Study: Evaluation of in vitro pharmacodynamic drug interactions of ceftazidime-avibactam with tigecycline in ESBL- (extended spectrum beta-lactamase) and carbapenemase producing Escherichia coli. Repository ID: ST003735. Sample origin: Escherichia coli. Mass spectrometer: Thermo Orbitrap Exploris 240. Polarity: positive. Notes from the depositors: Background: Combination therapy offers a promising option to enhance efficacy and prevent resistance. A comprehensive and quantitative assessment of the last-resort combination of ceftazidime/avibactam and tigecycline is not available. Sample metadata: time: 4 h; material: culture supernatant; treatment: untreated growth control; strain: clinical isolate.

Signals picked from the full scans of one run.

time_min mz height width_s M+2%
9.10 308.124 1.9e6 9 -
9.10 332.331 1.5e6 149 -
9.10 384.174 1.4e6 19 -
9.10 287.103 9.1e5 16 -
9.10 228.418 8.0e5 6 -
9.10 505.232 7.6e5 20 -
9.10 381.174 6.2e5 13 -
9.10 388.195 5.8e5 6 -
9.10 213.123 5.0e5 54 -
9.11 244.129 1.3e6 7 -
9.11 473.235 1.1e6 7 -
9.11 421.255 1.1e6 12 -
9.11 304.299 9.5e5 114 -
9.11 531.276 8.9e5 8 -
9.11 712.361 5.1e5 13 -
9.14 556.272 6.1e5 8 -
9.16 424.207 2.7e6 6 -
9.16 301.150 2.3e6 7 -
9.16 261.133 6.1e5 6 -
9.18 217.129 2.1e6 9 -
9.18 283.140 1.3e6 9 -
9.18 374.214 5.3e5 6 -
9.19 521.281 4.0e6 5 -
9.19 134.081 2.1e6 6 -
9.19 368.229 1.9e6 11 -
9.19 86.060 1.1e6 19 -
9.19 306.166 8.1e5 9 -
9.19 148.077 6.3e5 29 -
9.21 120.081 1.9e6 71 -
9.21 359.192 1.3e6 13 -
9.21 148.060 9.8e5 6 -
9.21 414.198 9.3e5 10 -
9.21 262.141 8.7e5 4 -
9.21 622.329 8.6e5 6 -
9.21 543.263 8.3e5 5 -
9.21 98.060 6.2e5 8 -
9.21 605.313 6.1e5 5 -
9.21 189.087 5.5e5 12 -
9.22 345.176 2.4e6 11 -
9.22 363.195 1.3e6 14 -
9.22 367.158 8.0e5 13 -
9.22 243.134 6.6e5 18 -
9.22 428.214 5.9e5 10 -
9.22 738.377 5.6e5 12 -
9.24 176.103 3.8e6 8 -
9.24 475.239 3.4e6 9 4
9.24 322.143 2.2e6 9 -
9.25 283.129 5.1e6 5 -
9.25 357.176 4.8e6 10 -
9.25 589.366 2.7e6 10 7
9.25 271.151 8.0e5 6 -
9.25 474.255 6.3e5 8 -
9.27 334.139 1.9e6 6 -
9.28 345.188 1.3e6 7 23
9.28 239.102 1.2e6 7 -
9.28 320.181 5.4e5 13 -
9.30 502.334 5.2e6 9 4
9.30 72.081 4.9e6 12 -
9.30 403.175 3.1e6 6 -
9.30 102.055 6.0e5 69 -
9.31 398.239 8.4e5 16 -
9.31 455.224 8.0e5 9 -
9.31 146.081 7.4e5 12 -
9.31 287.117 7.1e5 11 -
9.33 150.058 4.2e6 5 -
9.33 460.312 1.7e6 11 -
9.33 383.203 1.1e6 10 -
9.34 332.181 2.5e6 6 -
9.34 444.317 1.7e6 11 -
9.34 318.165 1.4e6 15 -
9.34 388.195 7.4e5 7 -
9.36 182.092 4.8e6 12 -
9.36 388.151 2.3e6 8 -
9.36 487.250 1.2e6 9 -
9.36 724.372 9.9e5 9 -
9.36 581.295 6.9e5 6 -
9.39 199.107 1.9e6 10 -
9.39 289.090 1.0e6 10 -
9.39 482.235 5.6e5 9 -
9.39 474.186 5.4e5 6 -
9.41 150.058 3.8e6 6 -
9.41 249.098 1.4e6 10 -
9.41 685.350 6.0e5 13 -
9.42 386.203 1.6e6 10 -
9.42 408.185 6.9e5 6 -
9.42 439.193 5.5e5 7 -
9.44 265.129 2.4e6 11 -
9.44 303.145 1.0e6 11 -
9.44 287.148 8.5e5 7 -
9.44 198.123 6.1e5 15 -
9.45 393.249 3.2e6 11 -
9.45 74.060 8.6e5 33 -
9.45 467.260 7.5e5 8 -
9.47 456.317 1.1e6 13 -
9.47 325.150 7.6e5 16 -
9.48 150.058 4.0e6 6 -
9.48 304.150 1.5e6 8 -
9.48 476.282 5.8e5 10 -
9.50 86.096 6.6e6 15 -
9.50 279.145 4.8e6 11 2
9.50 72.081 4.6e6 4 -
9.50 120.065 1.5e6 106 -
9.51 345.176 2.9e6 7 -
9.51 487.239 7.9e5 11 -
9.51 811.393 5.2e5 11 -
9.53 440.225 1.7e6 7 26
9.53 183.113 1.3e6 5 -
9.53 554.302 1.1e6 12 -
9.53 222.076 9.3e5 6 -
9.53 187.107 8.4e5 38 -
9.53 269.110 5.4e5 6 -
9.53 585.287 5.2e5 14 -
9.54 261.090 4.3e6 6 5
9.54 431.213 1.8e6 15 -
9.54 375.169 6.5e5 7 -
9.56 365.105 6.1e5 6 -
9.57 449.214 3.2e6 7 -
9.57 373.255 2.5e6 9 -
9.57 475.239 2.2e6 11 -
9.57 487.203 1.0e6 6 -
9.57 642.308 9.8e5 7 -
9.57 495.255 8.8e5 14 -
9.57 315.177 8.5e5 6 -
9.57 276.155 6.0e5 8 -
9.59 244.129 5.7e6 7 -
9.59 465.201 4.8e6 7 6
9.59 558.287 3.0e6 8 5
9.59 189.123 2.1e6 12 -
9.59 180.086 1.9e6 7 -
9.59 302.182 1.9e6 9 -
9.59 506.296 1.3e6 18 -
9.59 737.364 1.1e6 14 -
9.59 459.244 8.4e5 8 -
9.59 315.068 7.9e5 6 -
9.59 342.166 6.8e5 24 -
9.61 362.192 1.4e6 8 -
9.61 233.149 5.3e5 73 -
9.62 303.129 8.8e5 10 -
9.62 354.078 5.7e5 7 -
9.64 736.361 2.9e6 14 -
9.64 387.187 7.9e5 6 -
9.64 104.053 6.8e5 30 -
9.64 721.314 6.2e5 12 -
9.65 244.165 2.2e6 14 -
9.65 488.234 1.3e6 7 -
9.65 265.085 1.1e6 7 -
9.65 543.276 9.5e5 11 -
9.65 253.093 6.3e5 8 -
9.65 380.148 6.2e5 8 -
9.65 350.138 6.1e5 9 -
9.65 442.240 5.8e5 9 -
9.67 72.081 4.7e6 9 -
9.67 150.058 3.8e6 6 -
9.67 355.197 2.2e6 11 -
9.67 301.082 1.4e6 9 -
9.67 148.060 7.4e5 12 -
9.68 239.102 2.5e6 6 -
9.68 390.187 7.3e5 9 -
9.68 536.237 6.5e5 5 -
9.70 416.214 1.2e6 10 -
9.70 656.324 8.4e5 9 -
9.70 758.343 6.2e5 10 -
9.71 318.165 2.7e6 16 -
9.71 501.314 8.7e5 11 -
9.71 289.150 7.7e5 9 -
9.71 227.139 7.0e5 16 -
9.71 416.286 5.5e5 11 -
9.73 267.108 1.4e6 7 -
9.73 575.303 8.7e5 6 -
9.73 704.392 7.2e5 10 -
9.73 272.171 6.2e5 5 -
9.74 259.142 1.1e6 6 -
9.74 241.118 1.1e6 7 -
9.76 104.070 5.7e6 9 -
9.76 203.114 1.9e6 6 -
9.76 133.032 1.2e6 108 -
9.76 560.303 6.1e5 6 -
9.77 328.198 2.0e6 8 -
9.77 206.102 1.3e6 8 -
9.77 430.193 7.7e5 9 -
9.79 511.250 3.6e6 39 3
9.79 357.188 2.5e6 6 -
9.79 553.801 2.1e6 23 -
9.79 331.172 1.8e6 6 -
9.79 427.182 9.7e5 5 -
9.79 301.150 7.9e5 8 -
9.79 683.334 5.8e5 7 -
9.79 457.240 5.5e5 8 -
9.81 288.203 4.1e6 7 -
9.81 311.135 1.1e6 6 -
9.81 243.145 8.5e5 16 -
9.82 287.171 3.9e6 10 -
9.82 536.318 1.5e6 8 -
9.82 404.192 7.1e5 8 -
9.82 193.630 5.4e5 10 -
9.82 331.234 5.2e5 10 -
9.84 246.145 2.4e6 9 -
9.84 203.102 2.3e6 8 -
9.84 303.166 1.5e6 7 -
9.84 304.150 1.4e6 7 -
9.84 274.139 9.9e5 9 -
9.84 386.253 9.8e5 10 -
9.84 598.318 9.7e5 9 -
9.84 129.066 6.6e5 8 -
9.84 74.060 6.2e5 8 -
9.85 617.360 8.1e5 9 -
9.87 465.201 3.0e6 7 -
9.87 616.292 2.0e6 7 -
9.87 486.255 5.4e5 9 -
9.88 265.085 3.2e6 6 -
9.88 626.313 1.2e6 13 -
9.88 275.123 8.9e5 10 -
9.88 459.244 5.7e5 8 -
9.91 376.171 3.2e6 8 -
9.91 298.187 2.1e6 12 -
9.91 274.176 1.3e6 18 -
9.91 370.158 1.2e6 11 -
9.91 473.187 7.4e5 12 -
9.91 410.192 5.8e5 9 -
9.93 104.070 5.2e6 18 -
9.93 150.058 4.3e6 15 -
9.93 287.148 1.2e6 8 -
9.93 437.250 1.1e6 10 -
9.93 287.135 5.1e5 8 -
9.94 233.113 3.3e6 10 -
9.94 483.256 1.8e6 9 -
9.94 175.107 9.7e5 14 -
9.96 118.086 6.5e6 7 -
9.96 90.055 3.9e6 6 -
9.96 186.123 3.7e6 9 -
9.96 390.187 3.4e6 8 -
9.96 269.168 1.8e6 6 -
9.96 468.208 1.7e6 7 -
9.96 161.092 6.3e5 11 -
9.98 408.176 2.1e6 7 -
9.98 269.151 1.3e6 15 -
9.98 488.307 8.9e5 8 -
9.98 274.187 7.9e5 9 -
9.99 423.260 5.8e6 15 -
10.01 170.092 1.9e6 12 -
10.01 269.152 1.2e6 20 -
10.01 260.197 8.6e5 25 -
10.01 594.298 6.1e5 8 -
10.02 118.086 5.7e6 7 -
10.02 284.171 1.6e6 8 -
10.02 258.156 7.7e5 8 -
10.02 533.232 5.6e5 23 -
10.04 72.081 5.4e6 27 -
10.05 493.250 4.5e6 6 8
10.05 248.126 1.4e6 6 -
10.05 229.118 1.1e6 6 -
10.05 515.232 6.2e5 6 -
10.05 674.407 5.9e5 8 -
10.05 285.084 5.1e5 8 -
10.07 269.110 3.6e6 7 -
10.07 446.297 3.1e6 12 -
10.07 148.060 2.8e6 8 -
10.07 72.079 1.2e6 7 -
10.07 580.281 1.1e6 6 81
10.07 624.297 6.8e5 15 -
10.07 537.218 6.7e5 6 -
10.07 356.142 5.3e5 6 -
10.08 334.160 3.8e6 7 -
10.10 269.113 2.7e6 6 -
10.10 475.239 2.7e6 15 -
10.10 190.118 2.4e6 6 -
10.10 74.060 6.0e5 23 -
10.11 291.097 2.8e6 8 -
10.11 244.165 7.1e5 9 -
10.13 90.055 3.7e6 20 -
10.13 414.209 1.1e6 6 -
10.13 458.297 7.1e5 8 -
10.13 403.218 5.2e5 9 -
10.14 304.150 7.7e5 9 -
10.14 398.169 5.3e5 9 -
10.16 203.102 6.4e6 8 -
10.16 179.128 1.9e6 9 -
10.16 388.135 1.2e6 5 -
10.16 751.372 1.1e6 9 12
10.16 358.246 6.6e5 9 -
10.18 110.057 6.8e5 7 -
10.19 118.086 5.7e6 5 -
10.19 106.050 1.4e6 9 -
10.19 410.155 7.3e5 6 -
10.19 191.102 6.8e5 11 -
10.19 357.264 5.4e5 8 -
10.21 345.249 2.2e6 11 -
10.21 457.240 1.6e6 11 -
10.21 587.260 1.1e6 8 -
10.22 561.798 1.0e6 11 -
10.24 270.181 3.0e6 13 -
10.24 123.085 2.3e6 6 -
10.24 291.142 2.2e6 15 -
10.24 346.054 6.8e5 6 -
10.24 354.213 6.5e5 7 -
10.24 110.071 5.8e5 12 -
10.24 307.116 5.5e5 11 -
10.24 681.319 5.4e5 8 -
10.25 568.272 4.1e6 14 -
10.25 251.150 3.1e6 41 -
10.25 156.077 2.9e6 15 -
10.25 269.170 2.3e6 13 -
10.25 112.087 8.5e5 20 -
10.25 269.220 5.9e5 14 -
10.27 390.187 2.4e6 6 -
10.27 269.153 2.3e6 9 -
10.27 329.182 5.8e5 9 -
10.28 272.135 3.4e6 6 -
10.28 484.203 5.5e5 6 -
10.30 270.158 3.4e6 14 -
10.30 104.070 3.1e6 7 -
10.30 412.184 9.2e5 9 -
10.30 331.161 7.6e5 10 -
10.30 110.071 6.4e5 5 -
10.30 67.291 5.6e5 15 -
10.31 245.119 1.7e6 7 -
10.31 555.229 1.1e6 6 -
10.31 568.260 7.0e5 6 -
10.33 269.173 7.1e5 16 -
10.33 228.416 5.8e5 10 -
10.34 502.250 3.2e6 6 -
10.34 246.110 2.2e6 6 -
10.34 489.218 2.1e6 6 -
10.34 70.064 1.7e6 7 -
10.34 516.313 1.5e6 9 -
10.34 515.282 1.4e6 7 -
10.34 591.297 1.0e6 6 -
10.34 356.142 7.0e5 8 -
10.34 61.279 6.2e5 5 -
10.34 343.172 5.8e5 9 -
10.34 259.142 5.3e5 10 -
10.34 148.060 5.3e5 10 -
10.36 578.266 2.6e6 6 -
10.36 267.095 1.5e6 9 -
10.36 755.355 1.1e6 11 -
10.38 460.312 6.7e6 10 -
10.38 536.307 1.0e6 8 -
10.38 420.185 6.6e5 15 -
10.39 525.339 2.5e6 28 -
10.41 475.239 1.5e6 6 -
10.41 323.184 1.5e6 5 -
10.41 318.165 1.0e6 6 -
10.41 604.281 7.9e5 14 -
10.41 322.173 7.1e5 5 -
10.41 361.171 6.7e5 6 -
10.41 199.082 6.0e5 6 -
10.42 256.165 2.7e6 7 -
10.42 227.655 1.6e6 11 -
10.42 428.210 9.5e5 8 -
10.42 365.218 6.5e5 6 -
10.42 821.461 5.2e5 9 -
10.44 150.058 3.9e6 19 -
10.44 409.255 7.8e5 7 -
10.44 474.219 6.9e5 6 -
10.45 244.129 3.8e6 7 -
10.45 586.282 3.2e6 10 6
10.45 120.081 1.8e6 19 -
10.45 428.286 1.1e6 15 -
10.45 258.156 1.0e6 7 -
10.47 372.187 1.1e6 8 -
10.47 411.235 6.5e5 11 -
10.47 608.264 6.1e5 9 -
10.48 168.077 4.1e6 8 -
10.48 460.233 8.8e5 9 -
10.50 384.187 3.3e6 7 -
10.50 227.102 2.3e6 17 -
10.50 229.129 1.9e6 7 -
10.50 244.165 9.7e5 8 -
10.50 506.224 7.9e5 7 13
10.50 485.235 7.7e5 13 -
10.50 430.193 6.7e5 11 -
10.50 600.313 5.4e5 7 -
10.51 467.261 1.6e6 6 -
10.51 581.813 9.7e5 12 -
10.53 520.276 1.1e6 16 -
10.53 230.150 9.6e5 9 -
10.54 275.135 4.4e6 6 -
10.54 293.113 1.2e6 6 -
10.54 230.113 5.3e5 7 -
10.54 346.161 5.3e5 7 -
10.54 373.172 5.0e5 7 -
10.56 86.096 6.5e6 4 -
10.56 72.081 4.2e6 11 -
10.56 90.055 3.8e6 33 -
10.56 147.076 2.6e6 8 -
10.56 237.090 1.3e6 19 -
10.57 118.086 6.3e6 16 -
10.57 359.265 9.6e5 10 -
10.57 556.272 8.2e5 11 -
10.57 458.297 7.7e5 9 -
10.57 186.625 5.6e5 6 -
10.59 562.271 1.0e6 7 -
10.59 511.323 8.0e5 10 -
10.61 414.198 1.1e6 11 -
10.62 358.172 6.3e5 7 -
10.64 72.081 3.8e6 5 -
10.64 542.256 5.7e5 8 -
10.65 288.211 1.8e6 22 -
10.65 345.224 1.4e6 11 -
10.67 120.081 1.6e6 6 -
